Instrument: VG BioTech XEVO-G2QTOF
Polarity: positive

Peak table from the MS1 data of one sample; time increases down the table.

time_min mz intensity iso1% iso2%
0.08 159.969 4.0e2 - -
0.08 128.951 7.8e2 - -
0.10 182.985 5.8e2 - -
0.11 130.966 5.5e2 - -
0.12 182.988 4.8e2 - -
0.15 143.960 4.0e2 - -
0.18 143.960 3.9e2 - -
0.23 182.985 5.3e2 - -
0.24 163.941 7.7e2 - -
0.25 163.939 4.9e2 - -
0.30 135.943 4.9e2 - -
0.31 163.941 6.4e2 18 -
0.31 163.938 3.9e2 - -
0.31 143.959 3.9e2 - -
0.34 186.956 7.8e2 - -
0.35 186.957 7.6e2 - -
0.36 182.985 4.5e2 - -
0.37 163.939 5.0e2 - -
0.38 182.985 6.1e2 - -
0.39 128.949 6.1e2 - -
0.41 163.940 5.8e2 - -
0.41 118.942 3.8e2 - -
0.43 182.984 5.0e2 - -
0.43 186.953 5.7e2 - -
0.45 143.959 4.2e2 - -
0.46 182.985 5.5e2 - -
0.46 163.942 4.8e2 - -
0.48 186.955 9.3e2 - -
0.49 182.986 4.8e2 11 48
0.49 135.946 7.0e2 - -
0.50 128.951 6.1e2 - -
0.51 163.939 5.9e2 - -
0.51 130.966 4.2e2 - -
0.51 113.965 5.4e2 - -
0.52 163.941 6.4e2 - -
0.53 145.930 4.0e2 - -
0.56 182.985 6.1e2 - -
0.57 128.947 4.0e2 - -
0.58 163.940 5.8e2 - -
0.60 130.966 4.6e2 - -
0.61 186.956 7.8e2 - -
0.63 186.956 6.7e2 - -
0.63 182.984 4.7e2 - -
0.65 130.968 3.9e2 - -
0.68 186.954 5.6e2 - -
0.69 146.165 8.5e2 19 -
0.69 129.139 4.7e2 - -
0.70 130.021 6.0e2 - -
0.70 218.946 4.0e2 - -
0.70 152.037 9.4e2 - -
0.70 158.012 5.7e2 - -
0.71 84.962 4.2e2 - -
0.71 382.936 5.4e2 - -
0.71 232.927 4.7e2 - -
0.72 640.885 5.4e2 - -
0.72 217.955 5.2e2 - -
0.72 411.919 4.5e2 - -
0.72 383.929 4.3e2 - -
0.72 203.971 6.9e2 - -
0.72 384.923 5.5e2 - -
0.72 296.940 5.3e2 - -
0.72 641.892 4.3e2 33 -
0.72 84.960 5.8e2 - -
0.72 115.989 5.7e2 - -
0.72 157.016 5.3e2 - -
0.72 269.951 5.2e2 - -
0.72 151.952 4.9e2 - -
0.72 638.893 4.5e2 - -
0.72 88.990 4.3e2 - -
0.72 68.985 3.9e2 - -
0.72 268.949 1.1e3 - -
0.72 242.914 9.5e2 27 54
0.72 218.949 7.3e2 - -
0.72 238.884 5.3e2 - -
0.72 203.978 4.3e2 - -
0.72 219.984 4.1e2 - -
0.72 328.902 3.9e2 - -
0.72 204.972 3.9e2 - -
0.72 313.923 3.8e2 - -
0.72 312.920 1.0e3 - -
0.72 149.953 8.0e2 - -
0.72 134.997 7.9e2 - -
0.72 410.923 5.2e2 - -
0.72 412.923 4.6e2 - -
0.72 411.927 3.9e2 - -
0.72 133.999 9.7e2 - -
0.72 153.033 9.6e2 - -
0.72 199.942 8.5e2 - -
0.72 442.878 6.6e2 - -
0.72 400.906 3.9e2 - -
0.73 225.989 1.2e3 - -
0.73 382.929 8.9e2 - -
0.73 328.898 7.3e2 - -
0.73 116.986 7.0e2 - -
0.73 263.935 6.4e2 - -
0.73 244.914 6.4e2 - -
0.73 224.906 6.0e2 - -
0.73 428.899 6.3e2 - -
0.73 148.976 4.7e2 - -
0.73 68.982 4.6e2 - -
0.73 265.933 4.0e2 - -
0.73 640.897 3.9e2 - -
0.73 222.907 5.8e2 - -
0.73 384.923 4.4e2 - -
0.73 426.901 8.9e2 - -
0.73 239.967 8.2e2 - -
0.73 130.965 7.5e2 - -
0.73 132.130 5.7e2 - -
0.74 151.946 4.7e2 - -
0.74 158.012 4.4e2 - -
0.74 540.883 4.3e2 - -
0.74 88.992 3.8e2 - -
0.74 232.921 3.9e2 - -
0.74 224.903 4.6e2 - -
0.75 231.924 4.2e2 - -
0.75 151.950 4.0e2 - -
0.75 132.132 7.6e2 - -
0.75 115.109 6.4e2 - -
0.76 369.176 4.7e2 - -
0.76 147.114 9.4e2 - -
0.76 323.169 6.5e2 - -
0.76 116.070 6.9e2 - -
0.77 115.106 4.7e2 - -
0.77 156.079 4.4e2 - -
0.77 420.966 6.2e2 - -
0.77 338.842 4.8e2 - -
0.78 488.789 1.1e3 - -
0.78 321.869 9.4e2 - -
0.78 404.827 8.3e2 21 41
0.78 490.789 7.5e2 - -
0.78 572.750 4.5e2 - -
0.78 209.009 8.9e2 - -
0.79 292.973 4.0e2 - -
0.79 390.945 9.5e2 - -
0.79 642.832 4.5e2 - -
0.79 964.552 4.3e2 - -
0.79 712.644 4.0e2 - -
0.80 207.889 6.7e2 - -
0.80 130.084 6.3e2 - -
0.80 610.717 4.4e2 - -
0.80 862.614 3.9e2 - -
0.80 207.885 4.7e2 - -
0.80 190.912 8.7e2 - -
0.80 358.840 7.1e2 - -
0.80 459.772 5.3e2 - -
0.80 321.870 4.2e2 - -
0.80 444.794 7.3e2 - -
0.80 628.685 6.4e2 - -
0.80 1300.385 4.8e2 - -
0.80 1048.503 4.4e2 - -
0.80 796.616 9.4e2 - -
0.80 962.544 6.2e2 - -
0.80 964.540 5.9e2 - -
0.80 210.885 5.7e2 - -
0.80 1046.491 5.7e2 - -
0.80 1216.418 5.3e2 - -
0.80 694.680 4.9e2 - -
0.80 1048.486 4.7e2 - -
0.80 306.983 4.2e2 - -
0.81 628.695 6.9e2 - -
0.81 1132.451 6.6e2 - -
0.81 358.834 8.5e2 - -
0.81 276.870 4.6e2 - -
0.81 714.646 3.9e2 - -
0.81 546.726 9.2e2 - -
0.81 794.620 8.0e2 - -
0.81 462.766 7.7e2 - -
0.81 586.875 7.5e2 - -
0.81 390.955 4.8e2 - -
0.81 349.876 4.2e2 - -
0.81 794.604 7.3e2 - -
0.81 710.640 7.2e2 - -
0.81 315.947 5.1e2 - -
0.81 796.599 4.9e2 - -
0.82 880.575 7.9e2 - -
0.82 962.531 7.1e2 - -
0.82 964.523 4.6e2 - -
0.82 545.731 4.1e2 - -
0.82 878.586 9.0e2 - -
0.82 710.661 8.8e2 - -
0.82 420.954 8.6e2 - -
0.82 321.868 7.0e2 - -
0.82 460.868 3.9e2 - -
0.82 519.805 6.3e2 - -
0.82 544.824 5.4e2 - -
0.82 517.809 1.1e3 - -
0.82 670.841 7.7e2 - -
0.82 628.785 6.9e2 - -
0.82 176.116 4.9e2 - -
0.82 351.884 8.7e2 - -
0.82 526.763 7.3e2 - -
0.82 267.926 5.6e2 - -
0.82 573.758 5.0e2 - -
0.82 588.878 4.5e2 - -
0.83 487.798 1.1e3 - -
0.83 571.754 1.1e3 - -
0.83 489.799 7.3e2 - -
0.83 502.921 5.8e2 - -
0.83 237.916 4.2e2 - -
0.83 321.874 8.5e2 - -
0.83 433.843 6.7e2 - -
0.83 378.903 5.8e2 - -
0.83 628.778 5.5e2 - -
0.83 558.837 4.5e2 - -
0.83 112.895 4.3e2 - -
0.83 294.941 7.5e2 - -
0.83 249.929 4.3e2 - -
0.83 333.911 4.1e2 - -
0.83 336.988 4.0e2 - -
0.83 394.030 5.9e2 - -
0.83 153.948 5.1e2 - -
0.83 460.851 5.1e2 - -
0.83 435.936 4.2e2 - -
0.84 421.042 9.5e2 - -
0.84 392.908 7.3e2 - -
0.84 335.968 4.6e2 - -
0.84 153.951 4.5e2 - -
0.84 381.075 8.1e2 - -
0.84 324.963 7.2e2 - -
0.84 294.950 6.3e2 - -
0.84 321.959 5.9e2 - -
0.84 335.976 8.5e2 - -
0.84 435.055 7.8e2 - -
0.84 394.995 7.2e2 - -
0.84 353.974 5.4e2 - -
0.84 192.997 4.3e2 - -
0.84 508.991 3.9e2 - -
0.84 196.049 1.2e3 - -
0.84 466.927 5.8e2 - -
0.84 439.918 5.0e2 - -
0.84 393.988 4.4e2 - -
0.84 195.976 7.0e2 - -
0.84 209.958 4.5e2 - -
0.84 480.945 4.0e2 - -
0.85 207.017 6.5e2 - -
0.85 187.032 6.8e2 - -
0.85 168.006 4.0e2 - -
0.85 156.077 1.1e3 - -
0.85 167.023 1.1e3 - -
0.85 254.020 6.7e2 - -
0.85 157.108 6.2e2 - -
0.85 112.896 5.6e2 - -
0.85 304.151 9.4e2 - -
0.85 156.079 8.2e2 19 -
0.85 110.071 4.4e2 - -
0.85 214.849 3.9e2 - -
0.86 171.017 9.7e2 - -
0.86 277.136 8.6e2 - -
0.86 106.049 4.4e2 - -
0.86 373.031 4.3e2 - -
0.86 286.139 9.9e2 - -
0.86 291.976 9.7e2 - -
0.86 132.066 3.9e2 - -
0.86 189.135 6.8e2 - -
0.86 134.045 4.7e2 - -
0.86 277.140 1.1e3 - -
0.86 315.098 5.4e2 - -
0.86 120.065 1.1e3 - -
0.86 261.929 1.0e3 - -
0.86 102.057 8.1e2 - -
0.86 186.034 4.5e2 - -
0.87 102.055 9.3e2 - -
0.87 266.157 6.6e2 - -
0.87 432.000 4.1e2 - -
0.87 291.131 5.2e2 - -
0.87 395.059 4.6e2 - -
0.87 249.035 4.3e2 - -
0.87 167.020 6.9e2 - -
0.87 291.974 6.3e2 - -
0.87 373.036 4.1e2 - -
0.87 120.066 9.6e2 - -
0.87 304.156 5.5e2 - -
0.88 279.050 5.5e2 - -
0.88 252.975 7.1e2 - -
0.88 214.059 6.7e2 - -
0.88 353.052 4.8e2 - -
0.88 272.975 5.0e2 - -
0.88 277.139 5.4e2 - -
0.89 322.969 8.3e2 - -
0.89 131.057 7.0e2 - -
0.89 203.052 4.6e2 - -
0.89 115.086 4.0e2 - -
0.89 176.105 5.3e2 - -
0.90 397.079 6.9e2 - -
0.91 379.068 5.7e2 - -
0.91 379.057 5.0e2 - -
0.91 144.049 1.1e3 - -
0.91 285.013 6.9e2 - -
0.91 120.067 8.9e2 - -
0.91 173.020 6.7e2 - -
0.92 617.172 6.6e2 48 -
0.92 120.065 5.8e2 - -
0.92 98.985 4.7e2 - -
0.92 179.057 4.6e2 - -
0.92 163.066 4.2e2 - -
0.92 365.112 4.1e2 - -
0.92 271.975 8.2e2 - -
0.92 261.041 8.1e2 - -
0.92 177.061 4.5e2 - -
0.92 723.194 7.8e2 27 23
0.92 144.046 7.7e2 - -
0.92 487.166 5.1e2 26 -
0.92 277.143 4.7e2 - -
0.92 543.133 5.1e2 - -
0.92 300.131 4.5e2 - -
0.93 400.138 3.8e2 - -
0.93 218.048 4.5e2 - -
0.93 304.164 4.0e2 - -
0.93 587.178 5.4e2 - -
0.93 176.103 8.0e2 - -
0.93 431.070 5.9e2 - -
0.93 174.076 5.9e2 - -
0.93 235.092 4.0e2 - -
0.93 650.170 7.0e2 - -
0.94 328.120 1.2e3 - -
0.94 386.162 1.1e3 - -
0.94 136.079 7.5e2 - -
0.94 266.110 5.8e2 - -
0.94 206.102 4.8e2 - -
0.94 259.117 4.4e2 - -
0.94 104.071 1.0e3 - -
0.94 386.152 7.4e2 - -
0.94 344.127 7.1e2 - -
0.94 650.181 6.6e2 - -
0.94 357.132 4.0e2 - -
0.94 771.202 4.0e2 - -
0.94 344.115 6.3e2 - -
0.94 301.113 6.3e2 - -
0.94 285.111 5.4e2 - -
0.94 577.140 3.9e2 - -
0.94 394.119 5.3e2 - -
0.94 235.097 4.9e2 - -
0.94 386.169 4.8e2 - -
0.94 532.225 9.9e2 - -
0.94 383.077 5.9e2 - -
0.94 184.070 5.4e2 - -
0.94 173.093 4.8e2 - -
0.95 203.151 9.9e2 - -
0.95 203.103 4.8e2 - -
0.95 204.088 4.5e2 - -
0.95 315.124 4.2e2 - -
0.95 271.082 7.1e2 - -
0.95 279.050 4.8e2 - -
0.95 538.176 4.1e2 - -
0.95 473.169 5.7e2 - -
0.95 505.170 4.3e2 - -
0.95 543.151 4.8e2 - -
0.95 417.159 4.0e2 - -
0.96 326.119 8.7e2 - -
0.96 199.069 6.0e2 - -
0.96 800.300 6.0e2 - -
0.96 301.116 5.7e2 - -
0.96 261.031 3.9e2 - -
0.96 214.054 5.9e2 - -
0.96 800.289 5.0e2 - -
0.96 396.049 4.7e2 - -
0.96 1142.410 4.1e2 45 -
0.96 475.171 5.4e2 - -
0.96 474.166 4.3e2 - -
0.97 554.119 1.0e3 - -
0.97 69.034 1.0e3 - -
0.97 263.081 7.0e2 - -
0.97 253.073 4.5e2 - -
0.97 118.076 1.0e3 - -
0.97 487.165 7.0e2 - -
0.97 112.076 4.6e2 - -
0.97 307.113 4.0e2 - -
0.97 184.075 3.9e2 - -
0.97 109.029 1.0e3 - -
0.97 685.246 8.8e2 - -
0.97 329.119 5.5e2 - -
0.97 705.189 4.7e2 - -
0.97 475.162 4.2e2 - -
0.97 289.151 4.1e2 - -
0.98 136.062 8.8e2 - -
0.98 256.083 5.6e2 - -
0.98 188.092 5.1e2 - -
0.98 250.094 4.0e2 - -
0.98 555.114 6.9e2 - -
0.98 144.066 6.2e2 - -
0.98 259.087 4.9e2 - -
0.98 408.114 4.6e2 - -
0.98 241.072 4.4e2 - -
0.98 462.180 4.2e2 - -
0.98 118.033 9.2e2 - -
0.98 555.120 5.9e2 - -
0.98 432.169 4.8e2 - -
0.98 667.228 4.4e2 52 -
0.98 313.137 9.7e2 - -
0.98 344.086 9.5e2 - -
0.98 361.135 5.7e2 - -
0.98 307.107 4.6e2 - -
0.98 129.057 4.4e2 - -
0.98 132.048 1.0e3 - -
0.98 99.045 8.4e2 - -
0.98 490.175 6.8e2 - -
0.98 1027.363 4.1e2 - -
0.99 271.083 8.7e2 22 -
0.99 72.081 5.6e2 - -
0.99 199.057 4.8e2 - -
